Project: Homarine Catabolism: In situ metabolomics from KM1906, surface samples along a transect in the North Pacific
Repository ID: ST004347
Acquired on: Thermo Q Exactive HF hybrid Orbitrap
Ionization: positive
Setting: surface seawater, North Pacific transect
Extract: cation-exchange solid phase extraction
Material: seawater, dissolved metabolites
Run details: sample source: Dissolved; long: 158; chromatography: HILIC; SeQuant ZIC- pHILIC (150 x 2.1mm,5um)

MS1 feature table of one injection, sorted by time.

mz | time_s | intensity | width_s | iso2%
195.975 | 1146 | 1.5e4 | 25 | -
129.077 | 1147 | 5.3e4 | 286 | -
258.917 | 1147 | 1.6e4 | 23 | -
362.929 | 1148 | 1.5e4 | 40 | -
123.007 | 1150 | 1.6e4 | 13 | -
322.911 | 1151 | 5.8e4 | 187 | -
422.870 | 1151 | 4.8e4 | 176 | -
399.892 | 1151 | 4.4e4 | 104 | -
138.066 | 1151 | 1.8e4 | 38 | -
188.948 | 1151 | 1.7e4 | 28 | -
334.961 | 1151 | 1.7e4 | 10 | -
220.926 | 1152 | 7.7e4 | 225 | -
382.877 | 1152 | 3.9e4 | 96 | -
239.932 | 1152 | 1.6e4 | 45 | -
183.102 | 1152 | 1.6e4 | 22 | -
356.280 | 1152 | 1.6e4 | 26 | -
395.920 | 1153 | 2.8e4 | 16 | -
240.143 | 1153 | 2.1e4 | 29 | -
479.863 | 1154 | 2.1e4 | 27 | -
86.097 | 1154 | 1.9e4 | 24 | -
139.112 | 1154 | 1.9e4 | 145 | -
103.087 | 1154 | 1.7e4 | 23 | -
298.903 | 1154 | 1.7e4 | 15 | -
180.940 | 1154 | 1.7e4 | 29 | -
314.887 | 1155 | 1.6e4 | 64 | -
390.965 | 1155 | 1.5e4 | 48 | -
136.950 | 1156 | 6.3e4 | 81 | -
478.866 | 1156 | 2.9e4 | 95 | -
315.921 | 1156 | 2.8e4 | 135 | -
104.108 | 1156 | 2.3e4 | 15 | -
447.926 | 1156 | 1.8e4 | 21 | -
200.201 | 1156 | 1.5e4 | 19 | -
128.093 | 1157 | 1.9e4 | 134 | -
236.898 | 1157 | 1.7e4 | 33 | -
227.379 | 1157 | 1.7e4 | 33 | -
206.140 | 1158 | 1.7e4 | 16 | -
275.928 | 1159 | 3.1e4 | 62 | -
172.116 | 1160 | 1.8e4 | 40 | -
87.067 | 1160 | 1.6e4 | 72 | -
188.128 | 1160 | 1.5e4 | 23 | -
302.882 | 1160 | 1.5e4 | 19 | -
185.117 | 1161 | 1.6e4 | 23 | -
105.034 | 1163 | 2.0e4 | 351 | -
232.115 | 1164 | 1.6e4 | 46 | -
280.163 | 1164 | 1.6e4 | 13 | -
218.937 | 1165 | 6.9e4 | 224 | -
115.051 | 1165 | 1.7e4 | 64 | -
171.960 | 1165 | 1.6e4 | 129 | -
77.039 | 1166 | 4.3e4 | 68 | -
344.893 | 1166 | 2.1e4 | 162 | -
313.984 | 1166 | 2.0e4 | 104 | -
502.881 | 1166 | 1.8e4 | 44 | -
299.943 | 1166 | 1.7e4 | 22 | -
413.052 | 1166 | 1.5e4 | 8 | -
211.062 | 1166 | 1.5e4 | 5 | -
479.863 | 1167 | 1.6e4 | 8 | -
124.097 | 1168 | 1.7e4 | 38 | -
334.090 | 1168 | 1.6e4 | 34 | -
217.951 | 1171 | 2.3e4 | 54 | -
384.403 | 1171 | 1.9e4 | 91 | -
176.962 | 1171 | 1.6e4 | 83 | -
298.902 | 1171 | 1.5e4 | 13 | -
316.189 | 1172 | 2.0e4 | 155 | -
226.904 | 1172 | 1.8e4 | 34 | -
125.096 | 1173 | 1.6e4 | 46 | -
258.917 | 1173 | 1.6e4 | 18 | -
136.950 | 1174 | 6.4e4 | 16 | -
279.903 | 1174 | 1.6e4 | 10 | -
467.120 | 1174 | 1.6e4 | 27 | -
419.893 | 1174 | 1.6e4 | 12 | -
169.086 | 1176 | 1.5e4 | 11 | -
149.117 | 1178 | 2.3e4 | 58 | -
230.140 | 1178 | 1.7e4 | 76 | -
187.945 | 1179 | 1.7e4 | 9 | -
300.978 | 1179 | 1.6e4 | 17 | -
469.939 | 1180 | 1.8e4 | 46 | -
143.107 | 1183 | 1.9e4 | 87 | -
417.051 | 1183 | 1.6e4 | 7 | -
401.888 | 1185 | 4.3e4 | 36 | -
89.060 | 1185 | 1.7e4 | 8 | -
356.881 | 1186 | 3.6e4 | 188 | -
112.087 | 1186 | 1.8e4 | 58 | -
334.090 | 1186 | 1.7e4 | 21 | -
333.056 | 1187 | 1.7e4 | 23 | -
70.041 | 1188 | 1.9e4 | 30 | -
202.144 | 1188 | 1.6e4 | 50 | -
216.160 | 1189 | 1.7e4 | 9 | -
119.086 | 1189 | 1.5e4 | 7 | -
166.050 | 1190 | 1.6e4 | 20 | -
165.068 | 1191 | 2.0e4 | 8 | -
479.863 | 1192 | 1.8e4 | 22 | -
392.961 | 1192 | 1.5e4 | 21 | -
280.900 | 1193 | 2.6e4 | 170 | -
93.045 | 1193 | 1.6e4 | 25 | -
214.984 | 1194 | 2.2e4 | 172 | -
91.030 | 1194 | 2.0e4 | 71 | -
108.081 | 1194 | 1.8e4 | 17 | -
109.077 | 1194 | 1.6e4 | 19 | -
227.382 | 1195 | 2.0e4 | 25 | -
516.820 | 1195 | 1.9e4 | 8 | -
74.061 | 1196 | 6.6e4 | 353 | -
178.123 | 1196 | 1.5e4 | 58 | -
94.046 | 1197 | 1.8e4 | 19 | -
72.045 | 1197 | 1.7e4 | 16 | -
98.061 | 1198 | 1.6e4 | 13 | -
174.113 | 1198 | 1.6e4 | 36 | -
185.154 | 1199 | 1.6e4 | 25 | -
238.898 | 1199 | 1.6e4 | 6 | -
256.984 | 1200 | 3.2e4 | 128 | -
334.961 | 1200 | 1.8e4 | 36 | -
156.077 | 1200 | 1.5e4 | 21 | -
162.907 | 1200 | 1.5e4 | 9 | -
212.165 | 1200 | 1.5e4 | 31 | -
379.901 | 1201 | 1.7e4 | 7 | -
298.902 | 1201 | 1.6e4 | 9 | -
447.926 | 1203 | 2.2e4 | 43 | -
420.332 | 1203 | 1.6e4 | 35 | -
198.149 | 1205 | 1.6e4 | 30 | -
261.121 | 1205 | 1.5e4 | 6 | -
373.946 | 1206 | 3.4e4 | 164 | -
113.060 | 1206 | 2.1e4 | 90 | -
482.837 | 1207 | 1.9e4 | 125 | -
298.910 | 1208 | 2.0e4 | 66 | -
176.962 | 1208 | 1.8e4 | 80 | -
479.863 | 1208 | 1.8e4 | 50 | -
77.039 | 1209 | 4.8e4 | 60 | -
102.014 | 1209 | 2.0e4 | 103 | -
380.859 | 1209 | 2.0e4 | 20 | -
110.061 | 1209 | 1.7e4 | 39 | -
186.953 | 1210 | 3.7e4 | 112 | -
103.087 | 1210 | 2.3e4 | 11 | -
164.971 | 1210 | 2.0e4 | 69 | -
462.147 | 1210 | 1.9e4 | 157 | -
279.903 | 1210 | 1.9e4 | 57 | -
171.102 | 1210 | 1.8e4 | 20 | -
97.051 | 1210 | 1.6e4 | 27 | -
134.064 | 1211 | 1.9e4 | 30 | -
213.078 | 1211 | 1.9e4 | 68 | -
211.062 | 1211 | 1.6e4 | 33 | -
384.404 | 1211 | 1.6e4 | 7 | -
362.929 | 1211 | 1.5e4 | 28 | -
188.948 | 1213 | 2.0e4 | 34 | -
126.053 | 1213 | 1.6e4 | 12 | -
347.967 | 1214 | 1.6e4 | 7 | -
187.945 | 1214 | 1.6e4 | 44 | -
322.868 | 1215 | 1.7e4 | 28 | -
174.113 | 1215 | 1.7e4 | 8 | -
111.081 | 1215 | 1.7e4 | 64 | -
188.128 | 1215 | 1.6e4 | 35 | -
374.857 | 1215 | 1.6e4 | 13 | -
109.077 | 1215 | 1.6e4 | 24 | -
318.939 | 1216 | 3.2e4 | 42 | -
214.906 | 1217 | 1.8e4 | 78 | -
467.120 | 1217 | 1.7e4 | 56 | -
353.936 | 1217 | 1.7e4 | 11 | -
70.041 | 1217 | 1.6e4 | 25 | -
166.050 | 1217 | 1.5e4 | 38 | -
208.935 | 1218 | 3.8e4 | 85 | -
198.950 | 1218 | 1.9e4 | 44 | -
157.123 | 1218 | 1.7e4 | 20 | -
430.899 | 1218 | 1.6e4 | 35 | -
356.280 | 1218 | 1.6e4 | 37 | -
232.115 | 1219 | 1.7e4 | 9 | -
174.001 | 1219 | 1.7e4 | 46 | -
351.938 | 1220 | 7.6e4 | 205 | -
89.060 | 1220 | 1.8e4 | 68 | -
228.105 | 1221 | 2.1e4 | 62 | -
352.937 | 1221 | 1.7e4 | 18 | -
216.160 | 1221 | 1.6e4 | 29 | -
128.107 | 1222 | 1.9e4 | 64 | -
298.903 | 1222 | 1.9e4 | 14 | -
128.093 | 1222 | 1.8e4 | 25 | -
266.915 | 1222 | 1.6e4 | 28 | -
390.965 | 1222 | 1.6e4 | 36 | -
212.165 | 1222 | 1.6e4 | 23 | -
227.380 | 1223 | 2.0e4 | 47 | -
334.961 | 1223 | 1.8e4 | 56 | -
127.087 | 1223 | 1.7e4 | 11 | -
338.871 | 1223 | 1.6e4 | 21 | -
172.116 | 1224 | 1.5e4 | 14 | -
313.984 | 1226 | 2.0e4 | 66 | -
379.901 | 1226 | 2.0e4 | 97 | -
294.973 | 1226 | 1.9e4 | 143 | -
125.096 | 1226 | 1.6e4 | 17 | -
210.930 | 1229 | 1.8e4 | 64 | -
280.163 | 1229 | 1.5e4 | 15 | -
218.985 | 1230 | 2.1e4 | 178 | -
73.040 | 1230 | 1.5e4 | 14 | -
139.076 | 1231 | 1.8e4 | 81 | -
209.154 | 1231 | 1.6e4 | 24 | -
200.969 | 1232 | 2.5e4 | 32 | -
378.901 | 1233 | 6.0e4 | 206 | -
124.041 | 1233 | 3.6e4 | 55 | -
274.274 | 1233 | 1.5e4 | 11 | -
311.945 | 1234 | 3.6e4 | 134 | -
251.985 | 1234 | 1.7e4 | 26 | -
277.958 | 1234 | 1.7e4 | 51 | -
453.881 | 1234 | 2.9e4 | 132 | -
280.984 | 1234 | 2.6e4 | 136 | -
454.879 | 1234 | 1.7e4 | 14 | -
334.090 | 1234 | 1.5e4 | 21 | -
257.968 | 1235 | 2.8e4 | 42 | -
335.945 | 1235 | 2.3e4 | 141 | -
502.881 | 1235 | 2.0e4 | 109 | -
333.056 | 1235 | 2.0e4 | 72 | -
159.158 | 1235 | 1.9e4 | 206 | -
279.915 | 1235 | 1.6e4 | 8 | -
530.859 | 1235 | 1.6e4 | 21 | -
620.846 | 1235 | 1.5e4 | 10 | -
121.029 | 1235 | 1.5e4 | 10 | -
447.926 | 1236 | 2.0e4 | 44 | -
357.928 | 1236 | 2.0e4 | 18 | -
346.983 | 1237 | 4.5e4 | 123 | -
274.894 | 1237 | 3.1e4 | 195 | -
195.975 | 1237 | 1.6e4 | 19 | -
146.926 | 1237 | 1.5e4 | 51 | -
232.114 | 1238 | 1.8e4 | 9 | -
84.045 | 1238 | 1.7e4 | 32 | -
352.922 | 1239 | 2.3e4 | 91 | -
103.087 | 1239 | 1.9e4 | 24 | -
171.960 | 1239 | 1.8e4 | 15 | -
266.915 | 1239 | 1.6e4 | 23 | -
170.154 | 1239 | 1.6e4 | 55 | -
303.904 | 1240 | 1.5e4 | 19 | -
236.898 | 1241 | 1.8e4 | 124 | -
258.917 | 1241 | 1.7e4 | 27 | -
302.882 | 1241 | 1.6e4 | 66 | -
94.046 | 1241 | 1.6e4 | 65 | -
136.950 | 1242 | 7.1e4 | 67 | -
115.076 | 1242 | 1.8e4 | 99 | -
172.116 | 1242 | 1.7e4 | 16 | -
338.909 | 1242 | 1.6e4 | 47 | -
482.837 | 1242 | 1.5e4 | 24 | -
141.091 | 1243 | 2.0e4 | 135 | -
378.863 | 1244 | 2.8e4 | 34 | -
100.025 | 1244 | 2.4e4 | 59 | -
171.102 | 1244 | 1.9e4 | 36 | -
111.040 | 1244 | 1.7e4 | 5 | -
211.062 | 1244 | 1.7e4 | 50 | -
374.857 | 1244 | 1.5e4 | 20 | -
188.948 | 1245 | 1.9e4 | 42 | -
492.325 | 1246 | 1.6e4 | 21 | -
109.077 | 1246 | 1.5e4 | 18 | -
434.870 | 1248 | 1.9e4 | 74 | -
274.274 | 1248 | 1.6e4 | 9 | -
240.143 | 1248 | 1.5e4 | 18 | -
211.097 | 1249 | 2.1e4 | 38 | -
453.903 | 1249 | 1.7e4 | 10 | -
370.983 | 1250 | 4.2e4 | 143 | -
264.890 | 1250 | 1.6e4 | 51 | -
207.018 | 1250 | 1.5e4 | 18 | -
125.096 | 1250 | 1.5e4 | 21 | -
136.950 | 1251 | 6.1e4 | 22 | -
424.264 | 1251 | 1.5e4 | 25 | -
412.889 | 1253 | 2.2e4 | 8 | -
454.877 | 1255 | 1.6e4 | 8 | -
134.063 | 1256 | 1.5e4 | 13 | -
496.872 | 1259 | 3.1e4 | 134 | -
335.979 | 1259 | 2.5e4 | 9 | -
376.938 | 1259 | 2.0e4 | 112 | -
178.123 | 1259 | 1.7e4 | 46 | -
214.906 | 1259 | 1.6e4 | 14 | -
185.117 | 1259 | 1.5e4 | 52 | -
233.968 | 1260 | 3.0e4 | 25 | -
209.154 | 1261 | 1.9e4 | 5 | -
299.943 | 1262 | 1.6e4 | 6 | -
240.142 | 1262 | 1.5e4 | 9 | -
144.081 | 1263 | 1.8e4 | 26 | -
111.081 | 1263 | 1.6e4 | 65 | -
120.056 | 1264 | 4.3e4 | 12 | -
85.052 | 1264 | 4.3e4 | 15 | -
159.023 | 1264 | 3.4e4 | 12 | -
86.097 | 1264 | 2.8e4 | 9 | -
97.051 | 1264 | 2.8e4 | 12 | -
125.083 | 1264 | 2.4e4 | 16 | -
73.040 | 1264 | 2.3e4 | 30 | -
516.820 | 1264 | 2.1e4 | 37 | -
121.051 | 1264 | 1.9e4 | 9 | -
239.128 | 1264 | 1.8e4 | 78 | -
166.050 | 1264 | 1.8e4 | 16 | -
108.045 | 1264 | 1.7e4 | 36 | -
227.381 | 1264 | 1.7e4 | 26 | -
313.997 | 1264 | 1.6e4 | 26 | -
105.070 | 1264 | 1.6e4 | 6 | -
157.123 | 1264 | 1.5e4 | 7 | -
96.056 | 1264 | 5.0e4 | 23 | -
137.057 | 1264 | 3.5e4 | 6 | -
69.046 | 1264 | 3.2e4 | 22 | -
113.046 | 1264 | 2.0e4 | 13 | -
82.015 | 1264 | 2.0e4 | 182 | -
227.384 | 1264 | 1.7e4 | 6 | -
108.081 | 1264 | 1.7e4 | 32 | -
70.041 | 1265 | 2.2e4 | 31 | -
188.128 | 1265 | 1.9e4 | 35 | -
182.165 | 1265 | 1.9e4 | 66 | -
153.077 | 1265 | 1.7e4 | 18 | -
216.160 | 1265 | 1.7e4 | 16 | -
183.102 | 1265 | 1.5e4 | 79 | -
353.935 | 1266 | 1.8e4 | 22 | -
122.060 | 1267 | 1.7e4 | 102 | -
124.043 | 1268 | 2.7e4 | 9 | -
304.249 | 1268 | 2.4e4 | 52 | -
356.280 | 1268 | 1.5e4 | 18 | -
233.123 | 1270 | 1.8e4 | 48 | -
234.116 | 1270 | 1.5e4 | 18 | -
181.939 | 1273 | 5.6e4 | 23 | -
414.837 | 1273 | 2.6e4 | 18 | -
358.842 | 1273 | 2.0e4 | 26 | -
436.819 | 1273 | 1.9e4 | 23 | -
121.102 | 1273 | 1.7e4 | 14 | -
182.940 | 1273 | 1.7e4 | 17 | -
103.087 | 1274 | 2.9e4 | 11 | -
67.042 | 1274 | 2.1e4 | 52 | -
239.932 | 1274 | 1.8e4 | 62 | -
127.112 | 1274 | 1.7e4 | 21 | -
186.197 | 1274 | 1.6e4 | 16 | -
259.917 | 1275 | 3.3e4 | 26 | -
125.096 | 1275 | 1.7e4 | 22 | -
338.859 | 1275 | 1.6e4 | 18 | -
124.041 | 1276 | 3.3e4 | 18 | -
222.966 | 1276 | 2.7e4 | 19 | -
183.940 | 1276 | 2.4e4 | 23 | -
185.941 | 1276 | 2.4e4 | 15 | -
187.945 | 1276 | 1.7e4 | 17 | -
148.112 | 1277 | 1.7e4 | 37 | -
122.970 | 1277 | 1.5e4 | 9 | -
336.860 | 1277 | 3.1e4 | 26 | -
180.940 | 1277 | 1.8e4 | 147 | -
134.064 | 1277 | 1.5e4 | 16 | -
251.978 | 1278 | 2.1e4 | 133 | -
99.075 | 1278 | 1.6e4 | 70 | -
212.165 | 1278 | 1.6e4 | 11 | -
279.903 | 1279 | 1.5e4 | 24 | -
280.864 | 1280 | 1.9e4 | 18 | -
380.859 | 1280 | 1.7e4 | 14 | -
210.197 | 1280 | 1.6e4 | 34 | -
478.866 | 1281 | 1.8e4 | 17 | -
290.885 | 1281 | 1.7e4 | 24 | -
280.911 | 1281 | 1.5e4 | 17 | -
419.894 | 1282 | 2.0e4 | 56 | -
227.386 | 1285 | 1.7e4 | 35 | -
102.014 | 1286 | 1.8e4 | 25 | -
249.185 | 1288 | 1.7e4 | 43 | -
506.852 | 1289 | 2.0e4 | 69 | -
87.067 | 1289 | 1.6e4 | 39 | -
125.091 | 1290 | 1.7e4 | 32 | -
172.116 | 1290 | 1.5e4 | 25 | -
174.001 | 1291 | 1.9e4 | 93 | -
151.097 | 1291 | 1.8e4 | 59 | -
218.985 | 1291 | 1.7e4 | 12 | -
101.080 | 1291 | 1.6e4 | 25 | -
173.081 | 1292 | 1.7e4 | 14 | -
274.995 | 1293 | 2.7e4 | 91 | -
165.068 | 1293 | 1.9e4 | 24 | -
516.820 | 1294 | 1.6e4 | 27 | -
420.332 | 1297 | 4.1e4 | 5 | -
274.274 | 1297 | 3.6e4 | 9 | -
492.325 | 1297 | 2.6e4 | 16 | -
424.264 | 1297 | 2.2e4 | 10 | -
336.326 | 1297 | 2.0e4 | 5 | -
355.369 | 1297 | 2.0e4 | 20 | -
128.093 | 1298 | 1.6e4 | 49 | -
139.112 | 1299 | 1.9e4 | 26 | -
380.859 | 1299 | 1.5e4 | 20 | -
124.041 | 1300 | 3.0e4 | 27 | -
375.903 | 1301 | 2.3e4 | 97 | -
109.065 | 1301 | 1.6e4 | 19 | -
460.824 | 1302 | 1.6e4 | 26 | -
214.906 | 1303 | 1.7e4 | 36 | -
172.133 | 1303 | 1.6e4 | 36 | -
620.846 | 1304 | 2.6e4 | 19 | -
171.102 | 1304 | 1.6e4 | 43 | -
216.160 | 1305 | 1.9e4 | 34 | -
151.097 | 1305 | 1.8e4 | 15 | -
70.041 | 1305 | 1.5e4 | 14 | -
438.843 | 1306 | 6.2e4 | 110 | -
346.883 | 1306 | 1.7e4 | 14 | -
537.863 | 1306 | 1.8e4 | 28 | -
97.051 | 1306 | 1.5e4 | 16 | -
300.924 | 1307 | 1.7e4 | 22 | -
122.097 | 1308 | 1.8e4 | 134 | -
93.045 | 1308 | 1.5e4 | 22 | -
400.858 | 1311 | 1.9e4 | 8 | -
102.034 | 1313 | 1.5e4 | 7 | -
160.902 | 1314 | 1.6e4 | 17 | -
75.094 | 1314 | 1.6e4 | 13 | -
528.831 | 1315 | 1.8e4 | 22 | -
264.890 | 1316 | 1.9e4 | 37 | -
